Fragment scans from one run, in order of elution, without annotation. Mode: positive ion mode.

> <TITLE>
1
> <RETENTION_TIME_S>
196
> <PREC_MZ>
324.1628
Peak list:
178.089 / 5
183.147 / 7
200.151 / 8
210.089 / 6
213.086 / 9
229.153 / 9
255.107 / 6
271.151 / 6
272.134 / 100
273.137 / 14

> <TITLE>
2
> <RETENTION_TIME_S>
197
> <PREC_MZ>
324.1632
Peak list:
178.089 / 7
183.149 / 7
200.149 / 10
210.088 / 6
213.086 / 9
229.154 / 9
254.125 / 4
255.107 / 5
271.151 / 6
272.135 / 100
273.137 / 13

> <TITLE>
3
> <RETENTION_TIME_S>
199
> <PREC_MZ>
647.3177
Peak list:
227.114 / 6
229.154 / 14
244.140 / 17
255.109 / 11
272.136 / 11
355.172 / 5
470.236 / 10
556.298 / 7
566.295 / 16
567.295 / 4
583.320 / 100
584.323 / 31
585.327 / 6
647.319 / 64

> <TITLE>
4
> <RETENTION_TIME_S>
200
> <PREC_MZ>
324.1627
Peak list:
178.090 / 8
183.149 / 6
200.150 / 10
210.089 / 9
213.086 / 9
229.155 / 9
255.109 / 7
269.161 / 5
271.150 / 5
272.135 / 100
273.138 / 12
292.163 / 5

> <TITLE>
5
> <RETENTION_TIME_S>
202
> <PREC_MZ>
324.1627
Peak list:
178.089 / 8
183.148 / 6
200.150 / 9
210.089 / 9
213.087 / 9
229.154 / 9
254.125 / 4
255.109 / 6
269.161 / 6
271.151 / 7
272.135 / 100
273.138 / 13
292.163 / 5

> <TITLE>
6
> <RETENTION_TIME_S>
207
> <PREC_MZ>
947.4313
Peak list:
199.106 / 6
217.118 / 10
244.129 / 3
268.129 / 4
274.103 / 4
286.139 / 4
317.146 / 3
318.165 / 6
345.141 / 9
351.164 / 5
369.176 / 13
387.186 / 15
446.190 / 3
458.228 / 3
515.212 / 4
525.231 / 4
543.243 / 14
585.287 / 3
603.299 / 45
604.303 / 12
612.267 / 6
630.273 / 11
695.300 / 17
696.300 / 6
703.327 / 5
713.310 / 36
714.315 / 11
715.318 / 3
731.322 / 75
732.324 / 26
733.330 / 6
911.409 / 5
929.423 / 3
947.433 / 100

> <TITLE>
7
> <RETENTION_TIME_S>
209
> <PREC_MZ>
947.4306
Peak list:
171.112 / 4
199.107 / 7
216.132 / 4
217.117 / 15
244.128 / 8
268.129 / 7
286.140 / 5
317.146 / 4
318.166 / 7
345.141 / 7
351.166 / 6
369.176 / 16
387.187 / 19
498.183 / 3
525.230 / 5
543.239 / 14
544.244 / 5
567.272 / 3
573.253 / 3
603.299 / 49
604.300 / 15
605.304 / 4
612.266 / 5
630.272 / 13
695.299 / 16
696.301 / 6
703.320 / 6
713.308 / 37
714.310 / 13
715.316 / 4
731.318 / 78
732.324 / 25
733.328 / 7
911.413 / 4
929.418 / 4
947.429 / 100

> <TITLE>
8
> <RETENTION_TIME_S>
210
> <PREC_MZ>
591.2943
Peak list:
110.070 / 19
129.101 / 5
148.059 / 5
157.096 / 11
178.134 / 5
185.091 / 28
187.106 / 4
223.154 / 40
224.158 / 6
235.092 / 29
240.134 / 5
244.129 / 5
251.150 / 28
314.134 / 7
332.144 / 100
333.147 / 18
361.198 / 15
376.190 / 8
376.692 / 5
379.208 / 10
411.727 / 8
412.227 / 4
424.716 / 21
425.219 / 10
425.721 / 6
460.251 / 5
468.233 / 5
474.248 / 7
484.205 / 4
501.230 / 6
517.766 / 5
572.306 / 4
582.289 / 7
583.277 / 4
591.292 / 49

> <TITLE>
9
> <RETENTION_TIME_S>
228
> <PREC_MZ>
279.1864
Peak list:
116.070 / 54
129.101 / 100
130.104 / 6
181.133 / 5
183.148 / 9
185.127 / 5
185.164 / 7
195.112 / 6
197.164 / 6
210.159 / 14
212.138 / 15
227.138 / 6
228.170 / 8
230.149 / 45
231.151 / 5
238.154 / 5
256.165 / 27
263.174 / 9
267.180 / 4
270.182 / 8

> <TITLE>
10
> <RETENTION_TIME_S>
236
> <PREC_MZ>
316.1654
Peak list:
183.123 / 7
200.150 / 13
213.086 / 12
227.114 / 6
229.154 / 10
255.108 / 9
272.135 / 100
273.137 / 13

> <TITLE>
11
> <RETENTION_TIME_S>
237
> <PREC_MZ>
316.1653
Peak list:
183.123 / 7
200.150 / 13
213.086 / 12
227.113 / 6
229.154 / 9
255.108 / 9
272.135 / 100
273.137 / 13

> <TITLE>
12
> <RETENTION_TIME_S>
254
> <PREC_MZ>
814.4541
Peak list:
147.077 / 5
180.102 / 6
216.122 / 5
244.129 / 100
245.131 / 12
263.174 / 4
291.169 / 13
293.185 / 14
303.171 / 4
321.180 / 24
322.186 / 4
339.191 / 4
357.202 / 4
388.223 / 7
418.232 / 6
440.251 / 29
441.253 / 8
487.291 / 18
488.295 / 5
517.302 / 23
518.304 / 7
742.415 / 5
760.420 / 8

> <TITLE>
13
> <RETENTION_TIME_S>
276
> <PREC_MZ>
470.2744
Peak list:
127.086 / 8
155.080 / 11
183.149 / 7
215.139 / 10
229.154 / 100
230.157 / 11
342.204 / 6
410.250 / 13
439.281 / 4
467.270 / 7

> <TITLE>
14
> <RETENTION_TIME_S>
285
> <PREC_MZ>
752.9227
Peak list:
166.085 / 8
209.092 / 7
215.138 / 100
216.142 / 13
226.118 / 14
227.103 / 6
229.118 / 8
233.128 / 8
261.123 / 14
263.138 / 28
316.186 / 16
326.170 / 18
340.161 / 24
344.181 / 34
360.191 / 10
392.180 / 7
425.249 / 9
453.244 / 33
454.247 / 8
455.214 / 6
461.239 / 8
489.233 / 58
490.236 / 16
491.241 / 7
522.265 / 9
540.276 / 10
588.301 / 28
620.337 / 6
625.366 / 7
635.350 / 19
636.341 / 17
638.348 / 25
639.352 / 8
653.360 / 57
654.363 / 22
751.365 / 92

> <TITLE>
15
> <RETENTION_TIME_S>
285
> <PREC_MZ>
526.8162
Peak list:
155.081 / 5
183.149 / 5
186.123 / 4
229.154 / 100
230.157 / 12
244.128 / 8
284.125 / 4
313.691 / 5
376.217 / 4
398.744 / 5
441.764 / 10
442.265 / 4
523.333 / 4
526.817 / 4

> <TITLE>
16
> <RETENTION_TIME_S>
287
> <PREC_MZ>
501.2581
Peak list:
120.079 / 5
133.060 / 6
136.074 / 7
155.082 / 20
183.149 / 17
213.086 / 25
215.137 / 4
217.133 / 10
229.154 / 7
230.113 / 100
231.116 / 11
233.128 / 12
240.170 / 6
245.126 / 10
252.133 / 12
261.122 / 13
269.159 / 6
301.190 / 8
337.223 / 25
338.225 / 4
365.217 / 13
399.202 / 4
408.192 / 5
476.251 / 4

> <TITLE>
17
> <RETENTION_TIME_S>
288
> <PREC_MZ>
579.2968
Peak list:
141.102 / 4
155.083 / 5
167.082 / 6
183.148 / 6
185.164 / 9
212.103 / 12
215.139 / 4
217.134 / 5
229.154 / 100
230.157 / 14
245.128 / 5
309.145 / 7
325.186 / 5
534.221 / 8

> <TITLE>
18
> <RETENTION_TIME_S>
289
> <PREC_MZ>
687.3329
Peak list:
212.102 / 17
217.081 / 17
229.154 / 100
230.157 / 12
288.118 / 9
309.146 / 4
343.197 / 5
440.249 / 29
441.252 / 7
534.219 / 12
647.301 / 6

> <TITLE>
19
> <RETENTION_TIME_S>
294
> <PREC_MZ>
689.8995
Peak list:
183.147 / 5
197.127 / 4
199.107 / 4
209.092 / 7
212.102 / 12
213.122 / 9
217.082 / 12
229.154 / 100
230.112 / 4
230.157 / 14
280.165 / 7
288.119 / 6
308.160 / 4
326.169 / 6
393.247 / 5
440.250 / 16
441.253 / 4
534.218 / 8
647.308 / 5
686.368 / 13
687.371 / 7
689.897 / 4

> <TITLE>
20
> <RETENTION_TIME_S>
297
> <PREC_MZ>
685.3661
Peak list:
128.082 / 5
155.082 / 6
169.133 / 6
183.148 / 7
197.129 / 4
211.143 / 6
212.104 / 7
213.094 / 5
213.122 / 5
215.140 / 4
217.082 / 6
217.132 / 7
226.119 / 3
229.154 / 84
230.113 / 7
230.157 / 9
243.133 / 4
244.131 / 8
245.115 / 5
250.117 / 6
265.128 / 9
293.124 / 8
327.130 / 5
338.134 / 3
369.191 / 5
397.187 / 4
412.198 / 5
429.220 / 6
534.219 / 5
572.281 / 15
573.283 / 5
685.366 / 100

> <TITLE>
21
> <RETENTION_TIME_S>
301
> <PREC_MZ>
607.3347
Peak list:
136.075 / 7
155.082 / 5
183.148 / 7
185.164 / 9
213.087 / 13
213.159 / 12
217.134 / 7
230.113 / 100
231.116 / 12
245.129 / 6
252.133 / 6
337.223 / 21
338.227 / 4
365.217 / 16
399.203 / 5
594.324 / 7

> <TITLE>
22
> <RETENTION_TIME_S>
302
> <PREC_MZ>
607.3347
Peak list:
136.075 / 7
155.081 / 5
183.149 / 7
185.164 / 10
213.086 / 12
213.159 / 13
217.132 / 6
230.113 / 100
231.116 / 12
245.127 / 7
252.133 / 6
261.122 / 4
337.222 / 23
338.225 / 5
365.217 / 18
399.202 / 6
594.324 / 7

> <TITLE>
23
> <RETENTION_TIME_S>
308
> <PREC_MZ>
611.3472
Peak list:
169.132 / 8
197.128 / 12
229.154 / 5
245.113 / 100
246.116 / 12
296.197 / 19
297.200 / 4
342.180 / 11
355.161 / 4
395.265 / 9
427.268 / 5
455.264 / 10
472.291 / 4
492.318 / 6
583.323 / 17
584.326 / 6

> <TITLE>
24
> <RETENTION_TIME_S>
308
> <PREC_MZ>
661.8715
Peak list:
116.071 / 4
120.080 / 5
147.078 / 6
148.060 / 7
183.150 / 5
197.128 / 5
199.107 / 5
201.122 / 5
211.144 / 6
215.136 / 5
217.132 / 4
227.098 / 5
229.153 / 51
230.112 / 23
230.156 / 8
242.149 / 5
244.129 / 14
245.113 / 100
246.115 / 15
286.176 / 9
298.176 / 8
317.147 / 5
337.222 / 5
341.182 / 10
342.181 / 11
344.182 / 6
369.248 / 4
383.228 / 34
384.232 / 6
397.243 / 11
412.220 / 7
455.257 / 6
486.270 / 4
496.313 / 17
497.314 / 5
583.321 / 23

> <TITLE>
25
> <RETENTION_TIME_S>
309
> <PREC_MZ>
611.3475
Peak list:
148.060 / 4
169.133 / 7
197.127 / 16
199.144 / 4
227.103 / 4
229.154 / 9
245.113 / 100
246.116 / 11
296.197 / 20
342.179 / 10
355.158 / 5
395.265 / 9
427.269 / 5
455.264 / 12
472.292 / 5
492.314 / 6
583.323 / 18
584.326 / 7

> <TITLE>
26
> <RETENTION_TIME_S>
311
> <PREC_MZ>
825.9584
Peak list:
197.128 / 4
199.107 / 7
227.103 / 23
229.118 / 5
230.114 / 16
244.130 / 5
247.127 / 5
296.197 / 12
331.160 / 15
344.181 / 100
345.185 / 20
395.265 / 10
430.229 / 6
440.251 / 5
454.231 / 4
455.264 / 7
472.241 / 5
496.312 / 8
527.282 / 5
583.323 / 35
584.325 / 12
608.340 / 7
624.372 / 4
626.349 / 18
627.349 / 6
682.392 / 4
707.407 / 24
708.406 / 13
725.417 / 62
726.420 / 27
727.421 / 6

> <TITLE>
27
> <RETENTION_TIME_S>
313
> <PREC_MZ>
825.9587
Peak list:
197.127 / 7
199.108 / 6
215.139 / 4
227.102 / 17
229.118 / 4
229.154 / 8
230.113 / 15
244.130 / 9
245.113 / 4
247.130 / 5
296.195 / 10
331.160 / 14
344.181 / 100
345.185 / 17
395.265 / 11
397.245 / 4
430.228 / 6
440.251 / 5
455.263 / 5
472.237 / 5
496.311 / 7
527.284 / 5
583.323 / 29
584.326 / 10
608.340 / 5
626.351 / 15
627.354 / 6
682.392 / 5
697.421 / 4
707.407 / 21
708.407 / 10
725.418 / 54
726.423 / 24

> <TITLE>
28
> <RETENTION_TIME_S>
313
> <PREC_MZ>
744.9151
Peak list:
169.133 / 35
197.128 / 11
229.154 / 100
230.157 / 13
310.212 / 5
338.134 / 32
339.138 / 6
409.208 / 36
410.211 / 9
437.202 / 68
438.205 / 16
441.306 / 7
522.292 / 4
526.816 / 7
527.317 / 5
530.297 / 5
550.286 / 23
551.291 / 7
607.307 / 12
608.311 / 4
624.876 / 14
625.376 / 13
686.397 / 12
687.399 / 5
742.449 / 6

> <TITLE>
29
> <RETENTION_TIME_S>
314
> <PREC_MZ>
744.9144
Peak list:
169.133 / 41
170.136 / 5
197.127 / 12
229.154 / 100
230.157 / 12
310.211 / 5
338.134 / 35
339.136 / 6
367.232 / 4
409.207 / 38
410.210 / 8
437.202 / 71
438.206 / 17
441.306 / 6
441.763 / 4
522.291 / 5
526.816 / 8
527.318 / 5
550.286 / 20
551.289 / 6
607.308 / 10
624.876 / 13
625.377 / 12
686.397 / 12
687.401 / 5
711.391 / 4
742.449 / 5

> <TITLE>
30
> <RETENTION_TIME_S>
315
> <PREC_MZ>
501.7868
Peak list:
120.081 / 7
132.101 / 5
136.075 / 27
137.080 / 4
147.074 / 4
155.082 / 20
180.101 / 4
183.148 / 10
185.163 / 44
186.167 / 6
197.127 / 4
199.178 / 5
203.102 / 10
213.160 / 26
215.138 / 6
217.133 / 34
218.136 / 5
229.154 / 100
230.156 / 12
233.128 / 10
244.129 / 7
245.128 / 35
261.123 / 18
268.167 / 6
286.176 / 25
287.178 / 4
302.149 / 5
318.140 / 4
358.211 / 4
371.206 / 4
376.222 / 7
383.229 / 40
384.235 / 6
399.202 / 15
408.193 / 6

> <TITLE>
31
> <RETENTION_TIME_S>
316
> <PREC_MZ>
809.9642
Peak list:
263.139 / 14
360.191 / 100
361.194 / 23
459.260 / 5

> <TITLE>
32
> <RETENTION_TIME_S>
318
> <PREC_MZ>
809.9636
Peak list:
200.139 / 4
245.113 / 6
263.138 / 14
360.191 / 100
361.194 / 24
459.260 / 5
638.349 / 5

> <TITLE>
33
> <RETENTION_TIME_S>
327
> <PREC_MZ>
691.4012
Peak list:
155.082 / 13
169.133 / 7
199.107 / 10
209.092 / 6
211.144 / 6
215.139 / 100
216.142 / 10
227.103 / 16
229.119 / 6
229.154 / 6
244.128 / 7
245.127 / 5
270.181 / 6
272.160 / 66
273.164 / 8
280.166 / 20
308.160 / 11
342.182 / 11
344.182 / 31
345.185 / 7
385.246 / 22
386.248 / 6
393.250 / 42
394.252 / 9
421.246 / 33
422.248 / 9
427.270 / 4
450.274 / 6
455.265 / 12
472.293 / 4
478.266 / 58
479.270 / 16
484.316 / 5
583.325 / 29
584.327 / 10
638.351 / 5

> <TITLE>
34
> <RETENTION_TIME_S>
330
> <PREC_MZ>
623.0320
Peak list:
269.937 / 4
287.947 / 4
289.942 / 8
291.939 / 4
331.953 / 10
333.950 / 4
351.961 / 9
353.954 / 4
393.971 / 22
413.977 / 14
415.973 / 11
455.987 / 19
457.985 / 6
475.994 / 20
477.990 / 39
478.984 / 5
540.005 / 95
541.007 / 12
558.017 / 34
623.032 / 100

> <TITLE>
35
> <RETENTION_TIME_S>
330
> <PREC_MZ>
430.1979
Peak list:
120.081 / 24
127.085 / 15
128.103 / 11
155.080 / 25
156.085 / 7
156.102 / 9
158.115 / 8
169.135 / 10
181.093 / 8
183.112 / 9
183.149 / 9
195.114 / 9
197.129 / 14
205.084 / 7
213.088 / 10
213.121 / 8
215.138 / 100
216.143 / 17
223.106 / 9
225.123 / 10
226.152 / 7
227.152 / 7
229.155 / 17
230.112 / 7
244.129 / 23
245.133 / 10
261.131 / 8
272.160 / 30
273.163 / 10
279.146 / 9
283.092 / 7
296.162 / 9
380.661 / 11
392.229 / 12
395.224 / 17
430.198 / 9

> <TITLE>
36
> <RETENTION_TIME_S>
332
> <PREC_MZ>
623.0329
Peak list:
230.112 / 6
244.128 / 6
289.943 / 6
291.939 / 4
331.954 / 10
351.960 / 7
353.955 / 4
393.971 / 20
395.967 / 5
413.975 / 12
415.972 / 14
455.986 / 18
457.982 / 6
475.992 / 21
477.988 / 37
478.988 / 5
540.005 / 95
541.008 / 12
558.016 / 31
623.031 / 100

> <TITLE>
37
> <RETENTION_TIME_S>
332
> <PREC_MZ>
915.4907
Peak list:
155.080 / 4
204.085 / 7
217.132 / 12
229.155 / 42
230.114 / 7
230.157 / 5
244.129 / 7
245.115 / 34
261.159 / 17
262.163 / 4
274.091 / 14
286.176 / 14
289.154 / 45
290.157 / 7
342.183 / 6
344.180 / 9
365.220 / 5
383.227 / 100
384.230 / 23
385.237 / 4
386.206 / 19
399.203 / 9
455.261 / 5
473.274 / 6
533.275 / 9
583.323 / 10
584.326 / 4
627.348 / 25
628.353 / 10
827.426 / 5
915.492 / 8

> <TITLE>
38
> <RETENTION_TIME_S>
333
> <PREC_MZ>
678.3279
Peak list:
167.081 / 7
183.149 / 5
185.093 / 5
199.071 / 21
212.102 / 19
229.154 / 100
230.158 / 13
242.114 / 6
244.129 / 17
245.131 / 8
270.107 / 11
309.145 / 5
314.153 / 4
343.197 / 4
436.183 / 5
440.250 / 21
441.251 / 5
516.212 / 8
534.220 / 24
535.222 / 7
647.306 / 11
648.306 / 5

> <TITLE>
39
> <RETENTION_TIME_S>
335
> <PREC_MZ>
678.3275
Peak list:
167.081 / 8
183.148 / 6
185.091 / 6
199.071 / 20
212.105 / 16
229.154 / 100
230.114 / 14
230.158 / 12
242.113 / 6
244.129 / 32
245.079 / 5
245.130 / 18
246.132 / 8
247.136 / 4
267.130 / 4
270.109 / 10
314.151 / 5
325.138 / 5
341.183 / 5
440.248 / 20
498.198 / 5
516.207 / 7
534.218 / 21
535.221 / 8
619.306 / 6
629.295 / 4
647.299 / 12
648.312 / 6
676.345 / 4

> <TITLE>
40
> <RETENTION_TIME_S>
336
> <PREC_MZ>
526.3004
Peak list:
120.080 / 6
155.082 / 7
171.092 / 15
183.149 / 9
197.127 / 4
215.138 / 29
216.141 / 5
217.130 / 10
225.159 / 4
227.153 / 14
229.153 / 100
230.156 / 12
244.129 / 10
245.116 / 9
253.084 / 4
264.137 / 6
267.136 / 13
268.139 / 6
272.161 / 5
284.174 / 7
292.128 / 4
312.171 / 18
342.178 / 4
366.201 / 4
395.229 / 17
413.216 / 10
522.306 / 9
523.200 / 5
526.303 / 10

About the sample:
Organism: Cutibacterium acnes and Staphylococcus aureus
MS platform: maXis
This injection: medium: BHI broth, anaerobic; material: culture supernatant; time: day 8; extract: methanol-water (4:1); treatment: coculture; strain: KPA171202 and JE2
Project: C.acnes and S.aureus BHI coculture
